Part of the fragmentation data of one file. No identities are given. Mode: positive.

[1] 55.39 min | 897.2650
306.9967   8
311.1119   8
335.0234   8
509.1713   7
585.1391   14
628.1340   7
629.1332   100
629.2047   12
629.2441   11
630.1442   16
836.6066   8
858.2074   7
858.9677   12
880.4196   7
884.9387   16
889.7843   8
894.6564   16
897.2626   98

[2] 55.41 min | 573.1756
64.9784   33
116.0664   26
195.0949   27
239.1273   25
264.0986   34
279.0670   77
305.1304   23
306.2438   45
323.1219   60
325.0522   49
356.0749   27
429.5284   28
454.2878   28
467.1931   38
483.1713   33
485.1940   100
486.1942   28
531.1590   43

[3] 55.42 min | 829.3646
346.1823   22
436.2780   18
489.2081   28
499.2319   31
539.2011   16
543.2188   89
544.2119   20
561.1022   51
561.2416   100
562.2283   16
570.9978   20
585.2618   39
617.2975   24
709.9071   26
717.8311   34
811.0636   21
812.1119   17
825.2425   24

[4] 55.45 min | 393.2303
70.0648   55
83.0837   57
95.0480   64
126.0224   65
133.0638   49
137.0541   92
185.0959   85
199.1135   58
203.1003   60
221.0623   61
263.0974   100
272.0631   66
277.0884   55
288.9561   61
307.1513   53
318.0750   53
337.6525   85
375.2350   44

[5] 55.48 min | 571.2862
97.0452   6
226.1535   7
241.1781   7
251.1300   7
256.8698   6
269.1100   5
275.8898   7
295.0976   6
299.1341   10
303.1497   32
313.1021   100
314.1041   9
452.7298   5
457.2654   7
466.2970   5
490.9146   6
553.2778   12
558.2071   11

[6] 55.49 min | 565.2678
263.0944   6
279.1213   14
297.1356   100
307.1136   8
315.1051   6
358.1279   7
370.1370   5
388.2409   5
389.2761   15
390.2607   5
393.2606   5
465.1789   6
467.2140   6
492.2247   7
521.2716   9
547.2510   9
548.1506   6
565.2714   41

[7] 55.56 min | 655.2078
60.0802   25
73.0646   23
195.0957   16
201.1272   16
303.2313   25
321.1183   30
339.0944   17
353.0529   31
357.1031   56
405.1422   26
449.1273   55
451.1456   100
479.2914   17
489.2281   15
537.2036   32
539.9202   27
556.2354   21
623.2324   46

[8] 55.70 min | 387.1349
46.0667   10
81.0681   10
85.0282   7
100.0828   5
121.0639   6
145.0643   5
188.0671   6
192.1102   9
261.0900   9
279.8109   8
281.1898   5
295.2022   5
300.1029   5
302.1211   29
303.0972   5
303.1191   10
346.1079   100
369.1932   6

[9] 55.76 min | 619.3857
60.0810   16
197.1136   20
253.1015   12
267.2307   11
291.1092   18
297.2250   13
299.1356   29
300.1391   26
301.1116   11
301.1422   46
307.1047   96
442.3442   23
443.2568   55
443.3578   34
559.1085   11
561.1405   22
604.1884   11
619.3855   100

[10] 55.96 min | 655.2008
86.0956   71
102.9675   51
224.1289   65
229.0920   43
293.1686   41
300.1367   36
325.1668   35
357.1040   60
397.2452   57
405.1437   33
409.3033   44
451.1365   60
503.2108   33
584.2510   81
592.0538   40
623.2264   100
630.5902   60
637.1649   33

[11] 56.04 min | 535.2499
129.0519   37
149.1311   45
217.0232   31
315.2278   84
321.1429   39
341.2019   24
359.2192   80
359.2456   52
360.2232   24
373.2695   20
379.1860   28
452.1813   27
482.9612   27
485.2206   39
486.2148   47
486.2427   32
499.2655   21
535.2500   100

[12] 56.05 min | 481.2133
96.0874   29
117.9585   33
154.9326   37
279.1562   31
287.1391   53
288.1430   98
299.1394   40
300.1409   91
305.2036   87
321.2052   41
351.1737   34
371.2546   28
385.2257   29
430.8259   27
440.2671   29
453.2140   71
463.0500   35
481.2122   100

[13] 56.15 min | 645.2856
166.0800   4
285.1944   3
295.1060   38
297.1229   7
462.2013   19
469.2907   3
492.2075   3
494.2247   60
495.2294   11
520.2042   4
522.2251   5
537.2479   8
581.2379   100
582.1716   3
582.2429   11
599.2494   17
613.2483   37
614.2404   21

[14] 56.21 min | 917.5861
86.0974   4
305.1486   4
355.2607   4
439.0898   5
454.2781   3
470.2848   100
471.2857   14
529.2026   4
605.2274   4
806.1859   3
809.8635   5
841.5239   5
863.0956   5
867.1431   6
867.7322   3
873.4621   4
895.8688   3
917.5784   20

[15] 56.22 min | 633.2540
70.0729   9
121.0477   11
139.0713   13
142.0954   12
174.0753   12
200.0195   7
205.0981   14
217.0932   14
299.1336   21
303.2203   13
449.9086   12
451.1646   9
488.1762   10
576.6525   14
581.2473   7
597.2404   11
600.2359   7
633.2536   100

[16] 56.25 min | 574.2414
62.0583   7
256.1033   3
269.1773   3
301.0814   4
398.3251   3
399.3169   3
426.0185   4
454.2902   100
455.2972   13
458.2626   7
476.2721   17
477.2807   4
512.2036   3
515.2017   3
530.3508   3
533.0577   3
553.8465   4
574.2400   22

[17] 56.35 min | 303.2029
66.0455   66
68.0566   56
69.0346   56
70.0726   46
74.9378   44
81.0717   100
85.0640   85
95.0854   72
107.0854   52
121.0999   47
123.1172   58
134.9897   53
149.1269   52
159.1172   86
166.1681   65
175.1457   56
178.8666   52
201.1233   50

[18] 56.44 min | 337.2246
79.0526   99
95.0845   71
105.0707   66
123.0786   63
133.0316   65
179.1046   100
179.1395   63
185.1286   67
222.2184   96
237.0372   96
237.0533   95
248.0343   72
255.1756   63
273.2154   85
280.0862   64
296.1717   85
301.2162   68
319.0886   69

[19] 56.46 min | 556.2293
98.0594   20
142.9387   100
165.0167   30
211.0630   18
269.2269   20
293.0982   29
343.1680   56
344.1740   66
345.1826   28
360.1725   20
361.1825   63
362.1852   71
363.1879   28
380.1917   23
422.2069   25
436.2749   27
539.2742   17
556.2306   49

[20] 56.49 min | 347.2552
55.0539   5
67.0537   5
99.0805   4
105.0684   6
120.9655   100
136.0401   4
143.9285   5
147.1156   4
151.0014   4
179.1404   4
194.0376   4
199.1478   6
212.2076   5
217.1190   4
240.0968   6
269.1493   4
275.1238   5
347.2547   42

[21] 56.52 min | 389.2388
119.0834   33
121.0979   31
123.0727   60
137.0972   52
169.0966   35
187.1407   35
195.1342   56
208.1417   33
209.1496   33
217.1577   61
219.1141   61
219.1367   36
223.0956   40
233.0238   33
277.8019   32
316.9557   42
353.2431   100
371.2569   40

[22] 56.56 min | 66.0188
65.9402   100
65.9654   16

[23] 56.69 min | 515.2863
70.0727   25
123.1127   21
135.1151   18
137.1320   18
145.0987   17
149.1302   16
154.0972   25
156.0782   19
161.1290   17
177.1630   16
184.1126   16
187.1414   18
217.0290   24
267.2046   16
312.8742   25
321.2322   17
337.2313   17
339.2500   100

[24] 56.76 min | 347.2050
55.0535   44
60.0528   46
119.0834   66
120.9657   96
137.0952   53
140.0681   59
175.0735   59
197.0226   45
211.0317   54
221.1316   47
223.1073   45
229.1601   47
233.1230   100
269.1915   87
287.1987   64
301.2112   65
303.2089   65
311.1909   76

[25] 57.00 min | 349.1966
55.0539   15
69.0698   19
79.0006   17
97.0655   22
113.0597   15
117.0724   17
121.0264   18
158.9749   13
193.0526   27
215.1776   16
218.1185   12
271.1991   20
277.2135   14
299.1937   21
305.2059   21
317.1808   13
331.2481   14
349.1960   100

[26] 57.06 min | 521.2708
149.0597   17
189.1244   16
201.1677   23
217.0325   13
265.0994   13
291.1508   16
295.1295   15
328.2227   14
329.2322   16
332.1027   17
339.2281   13
343.2215   18
345.2360   100
439.1044   12
444.0771   14
446.1703   14
504.4952   15
521.2692   68

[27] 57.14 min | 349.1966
43.0184   21
81.0695   18
123.0454   23
129.0523   22
135.0782   21
145.0659   21
147.1162   19
151.1122   20
179.1069   20
185.1319   21
225.1172   20
233.1160   19
249.1078   27
287.1603   19
305.2065   31
331.1603   17
331.1885   20
349.1983   100

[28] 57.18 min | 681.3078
95.0851   5
109.1002   12
199.0223   7
217.0247   14
305.1330   9
311.2353   38
327.1920   16
444.2900   8
487.2636   100
488.2733   21
498.7136   7
505.2685   12
505.3031   9
539.9079   14
635.2570   5
664.2967   13
664.3597   8
681.3091   32

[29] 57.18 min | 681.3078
217.0325   17
311.2347   18
315.1353   7
442.2344   10
486.0424   9
487.2643   100
489.2299   10
505.2714   16
505.2962   10
563.1292   10
596.1061   11
619.2053   8
635.1073   7
635.2733   6
636.1644   9
640.1536   10
649.6652   11
681.3038   9

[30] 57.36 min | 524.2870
164.0442   13
175.1418   10
195.0613   10
197.9911   9
217.0291   12
273.1118   9
312.1419   9
330.2451   9
347.2532   35
348.2568   100
361.1424   9
367.1876   8
409.1963   9
461.2055   10
471.3069   9
502.3244   10
507.1856   8
524.2894   42

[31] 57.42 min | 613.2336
97.0626   10
105.0699   15
167.1392   14
191.1033   11
237.1036   6
241.0874   9
295.1055   9
297.1171   7
327.1005   10
353.0363   6
451.2516   7
553.1975   10
567.2198   9
569.2253   7
570.2447   17
582.2293   10
595.2141   9
613.2273   100

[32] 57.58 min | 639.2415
107.0846   9
129.0783   10
131.0861   9
271.2053   9
279.1086   15
321.1178   15
323.0982   100
324.1018   32
325.1133   74
339.1310   23
341.1072   10
349.0447   9
398.2774   11
414.2131   9
579.2834   9
621.2391   39
622.2192   16
639.2471   10

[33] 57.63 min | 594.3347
126.0237   10
127.0411   12
179.1087   6
180.1014   100
181.1035   23
303.1679   79
304.1685   22
305.1827   27
343.1641   9
345.1679   8
391.8896   9
448.0589   9
455.3392   7
469.2603   9
470.2555   16
548.1481   9
553.1982   6
594.3295   29

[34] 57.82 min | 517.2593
43.0187   5
132.0988   3
135.1139   4
142.9369   6
156.0527   3
157.0065   2
169.1605   3
173.1299   3
181.0098   9
199.0200   100
217.0278   3
309.1915   2
341.2077   57
383.2436   3
472.1149   2
480.7290   3
486.1747   2
517.2575   29

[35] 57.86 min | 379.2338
57.0346   78
79.0519   57
85.0275   91
109.0653   59
111.0438   84
116.0676   75
131.0830   80
189.1216   63
193.1590   55
205.1011   67
231.1710   63
242.1214   54
249.1993   72
265.0903   55
283.2002   100
325.2156   69
333.1295   59
362.2029   61

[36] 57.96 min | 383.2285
71.0844   72
86.0974   73
95.0844   76
101.0603   59
154.0107   54
157.0335   64
175.1076   65
234.1465   100
248.0817   80
265.2116   66
288.8776   53
302.2058   61
307.1608   53
311.1999   55
323.1278   59
329.2449   72
365.2022   95
365.2424   73

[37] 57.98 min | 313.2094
57.0707   100
67.0543   68
69.0694   69
71.0840   54
79.0532   68
81.0713   45
90.0892   52
93.0692   66
95.0848   72
97.0657   65
113.0945   54
135.1171   60
149.0960   73
161.0593   65
170.0701   79
173.0946   49
186.1000   57
277.2135   94

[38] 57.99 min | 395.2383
57.0696   15
95.0348   13
95.0474   22
97.0667   15
97.1005   19
107.0491   15
108.0876   17
133.1008   13
142.9468   17
181.0823   16
183.0323   12
199.0257   14
202.9812   17
247.1674   12
279.1526   13
349.1583   15
377.2621   14
395.2396   100

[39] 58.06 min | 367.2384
57.0699   33
83.0474   21
91.0544   37
99.0791   29
113.0569   34
133.1006   25
138.9672   19
144.9916   31
150.1339   21
167.0888   23
175.1503   24
183.1122   26
233.1479   27
239.1585   24
321.1637   31
335.2116   20
349.1951   24
367.2391   100

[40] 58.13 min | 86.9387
40.9694   54
43.0178   57
43.0571   11
45.0179   31
45.0530   20
53.9388   43
55.9348   56
56.9432   41
58.9603   56
59.0292   56
69.9352   100
70.9419   78

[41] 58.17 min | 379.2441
67.0537   11
95.0852   23
97.0633   18
107.0841   26
109.0785   14
124.1213   17
141.0907   18
231.1729   13
275.1967   15
281.1079   15
293.1216   12
297.2163   15
315.2112   23
333.0847   12
335.2539   18
348.0966   13
361.2333   13
379.2418   100

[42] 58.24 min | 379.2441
57.0700   12
71.0844   14
106.0713   16
145.0515   12
153.0494   15
203.1779   12
219.9782   14
233.9959   14
265.0348   13
291.9979   14
308.2054   13
311.1564   12
314.8420   11
320.0703   12
333.0974   18
333.1339   12
361.2819   10
379.2435   100

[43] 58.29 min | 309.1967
55.0545   88
57.0698   79
81.0695   100
83.0857   71
109.1010   55
111.0793   58
155.0682   64
157.0991   60
165.1266   78
179.1398   71
183.1134   56
189.1628   51
195.1469   61
208.0401   93
217.1575   54
231.1329   76
273.1832   51
291.1957   77

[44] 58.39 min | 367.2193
70.0726   53
71.0838   54
82.0716   61
95.0870   100
109.1000   57
138.0566   50
159.0396   58
187.1500   76
191.1378   48
195.0822   53
201.1611   64
231.2076   64
257.0427   89
261.1125   53
294.0859   46
305.2067   48
335.2201   73
349.2634   65

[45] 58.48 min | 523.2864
124.0469   13
141.0208   16
141.0341   10
161.1344   13
207.0990   8
253.1075   8
260.0469   11
284.1808   10
301.0013   11
347.2180   9
347.2537   100
348.2471   8
400.9959   10
407.2923   9
417.1497   13
438.0889   13
467.0980   9
523.2888   65

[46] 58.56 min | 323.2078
79.0533   64
85.1014   83
95.0859   95
101.0604   72
107.0828   71
113.1221   70
121.1028   91
135.1143   67
161.1308   100
187.1450   74
211.0255   92
231.0798   72
247.1642   62
249.0858   71
249.1661   75
278.1758   64
281.0656   62
295.1539   61

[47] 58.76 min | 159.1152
51.9385   2
52.9484   11
55.9340   4
56.9430   3
57.9350   100
80.9469   4
95.0864   2
96.9379   35
96.9587   9
98.9612   39
129.0696   5
144.0921   4

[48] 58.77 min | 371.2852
60.0813   5
61.0841   8
85.0284   100
85.0637   11
86.0318   25
93.0686   7
109.0983   6
120.9662   23
129.0516   5
144.1031   11
173.1270   5
175.1109   5
201.1600   5
289.2101   5
312.2223   8
317.2204   6
335.2330   6
353.2436   5

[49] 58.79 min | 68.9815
41.0393   100
41.3999   4
42.0355   10
67.0538   36
67.0768   3

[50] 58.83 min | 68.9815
41.0379   32
41.1495   23
42.0335   100
42.2885   26
66.2623   5

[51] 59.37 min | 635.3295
83.0837   5
104.1057   8
200.0221   6
281.2422   7
283.2491   10
305.0854   7
312.2183   7
385.1616   11
415.2927   9
437.2198   10
457.2664   6
458.2807   7
459.3052   100
460.3047   15
479.0310   5
510.2594   22
572.2302   8
635.3376   69

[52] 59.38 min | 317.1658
57.0705   43
71.0856   64
91.0534   55
93.0706   69
98.9871   100
109.1017   51
113.0794   68
135.0018   62
147.0787   49
147.1156   74
159.0926   53
160.1164   65
173.0953   47
181.0984   62
199.1432   44
201.0882   48
239.1816   70
252.8687   43

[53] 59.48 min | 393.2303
81.0701   52
85.0286   63
93.0686   85
123.0782   66
133.1002   88
142.9456   74
145.1003   75
163.1120   69
165.0937   64
177.0877   86
184.0748   61
217.1200   55
275.1611   100
311.1635   90
334.1149   53
353.1231   53
375.1293   70
375.2171   63

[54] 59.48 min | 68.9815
42.0419   100

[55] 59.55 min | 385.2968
91.0527   79
95.0498   66
101.0590   77
107.0820   63
117.0713   85
121.1015   60
133.1026   70
135.1158   69
161.0955   66
196.1312   81
225.1448   71
241.1922   60
253.1940   70
255.1672   64
260.0998   85
265.1586   67
271.0371   67
367.2998   100

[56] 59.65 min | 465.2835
71.0865   23
123.0774   18
125.1294   14
126.0206   19
209.0598   22
261.2220   13
278.1293   13
289.1272   14
307.1658   16
322.2604   16
339.2635   13
354.2489   14
403.1718   17
429.2593   13
430.2956   18
447.2909   21
449.1629   18
465.2817   100

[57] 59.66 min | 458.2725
43.0191   8
69.0710   6
71.0869   8
83.0830   4
100.1101   4
182.0190   4
189.9754   4
197.1077   4
199.0157   4
201.9426   6
206.0765   4
233.1361   5
281.2416   41
282.2471   100
295.2222   5
372.1407   6
410.0471   8
427.1419   4

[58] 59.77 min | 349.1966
43.0189   19
81.0690   12
86.0666   13
97.1010   10
131.0867   14
135.9959   10
137.1300   11
153.0561   11
161.0599   10
173.1277   13
205.1095   15
215.1384   11
218.0087   9
237.1471   13
254.8997   12
313.2099   12
331.2211   9
349.1961   100

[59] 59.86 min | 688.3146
85.0297   13
163.0612   22
175.1457   11
184.0712   8
191.1038   7
285.1834   8
287.1997   100
333.1079   5
333.2056   8
457.9393   5
463.2322   37
498.3379   7
512.3907   12
602.1466   17
620.9818   8
625.2826   58
643.1777   9
657.2064   6

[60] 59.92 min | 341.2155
73.0289   70
102.9673   51
111.0052   71
112.0483   50
121.0997   76
122.1033   88
161.0947   53
165.1298   58
175.0369   70
192.1352   51
210.0409   56
217.1214   58
237.1042   68
245.1885   51
267.2079   58
323.1604   48
324.2858   50
341.2122   100

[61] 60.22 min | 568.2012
71.0862   4
104.1060   7
184.0738   6
278.0558   7
300.2350   5
315.0835   5
323.2727   9
392.2783   13
392.3119   9
393.2694   5
412.2221   5
424.2325   5
426.2472   8
454.1976   5
470.2348   100
471.2383   13
536.2495   20
568.1990   8

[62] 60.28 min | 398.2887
60.0888   43
85.0366   100
86.0404   60
87.0432   50
97.1118   44
100.1205   41
111.0517   46
119.0967   51
123.1248   37
129.0635   49
152.1558   41
169.1407   42
210.1586   52
218.2045   39
270.2545   82
280.1972   84
341.2882   44
381.2136   37

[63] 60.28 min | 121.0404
65.0472   100
67.0378   7
93.0427   16
94.0489   21
121.0379   10

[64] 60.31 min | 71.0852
41.0542   100
41.1137   3
43.0706   8
44.0653   35
53.9570   28
55.0713   11
55.9518   15
71.0869   12

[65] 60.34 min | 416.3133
76.0583   100
81.0892   7
85.0838   15
95.1053   9
107.1069   6
121.1212   6
135.1377   9
149.1529   7
161.1547   7
163.1693   5
175.1699   6
213.1843   8
215.2002   5
220.0112   8
227.2014   5
323.2939   37
324.2976   6
341.3040   28

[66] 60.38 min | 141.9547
56.9557   100
67.9490   4
68.9496   2
97.9838   14
100.9467   10

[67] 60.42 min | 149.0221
65.0514   100
93.0472   61
121.0429   35

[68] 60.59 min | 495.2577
137.1340   6
185.0090   9
199.0189   15
216.1119   10
217.0265   5
280.9931   6
301.1990   10
301.2200   6
319.2219   100
320.2293   6
353.1908   7
361.2276   7
376.2201   12
397.2694   9
431.1369   6
441.2640   6
441.2922   13
495.2510   19

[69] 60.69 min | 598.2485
57.0696   4
217.0330   5
269.1244   8
270.1249   5
271.1643   5
285.1194   5
297.1225   27
298.1216   9
311.1005   6
311.1321   5
312.1432   6
313.1159   20
422.3167   4
457.1550   5
535.2314   5
539.2229   6
554.2518   6
581.2374   100

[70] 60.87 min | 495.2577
104.1036   5
139.0981   7
184.0701   8
199.0199   9
227.1765   7
235.0910   5
242.8761   5
283.2516   5
301.2049   5
319.1772   10
319.2234   100
341.0509   5
349.1926   6
355.1076   5
410.1835   7
477.2150   7
477.3001   5
495.2516   46

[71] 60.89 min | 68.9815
40.0187   100
40.0414   5

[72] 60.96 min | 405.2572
62.0599   18
81.0692   24
99.0423   19
121.1004   15
134.9851   16
151.1115   25
152.0274   14
155.0858   15
159.1137   16
163.1081   16
201.1253   20
255.1353   16
280.1144   14
328.0977   17
371.2575   23
373.1959   26
387.2439   20
405.2559   100

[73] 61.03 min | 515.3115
46.0657   4
136.0374   3
184.0704   3
207.1351   4
217.0325   15
320.1389   5
321.2727   12
338.1541   4
339.2498   51
339.2841   68
340.2500   3
340.2949   5
380.2010   100
381.2066   6
401.2639   4
406.1787   28
483.2390   3
515.3151   32

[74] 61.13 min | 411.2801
43.0177   57
79.0534   45
81.0690   75
97.0636   40
109.0647   50
123.0795   57
124.9974   65
125.0969   51
159.1112   42
161.1310   100
187.1486   51
227.1404   66
251.1596   49
252.0544   40
280.0335   41
281.0830   42
347.2518   44
358.2805   54

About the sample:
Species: Homo sapiens
Instrument: 6545 Q-TOF LC/MS
Study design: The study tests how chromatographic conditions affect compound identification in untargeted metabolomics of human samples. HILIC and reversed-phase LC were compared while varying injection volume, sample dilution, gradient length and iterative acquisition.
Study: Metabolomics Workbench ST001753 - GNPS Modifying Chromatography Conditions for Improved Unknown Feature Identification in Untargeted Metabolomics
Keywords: GNPS
Repository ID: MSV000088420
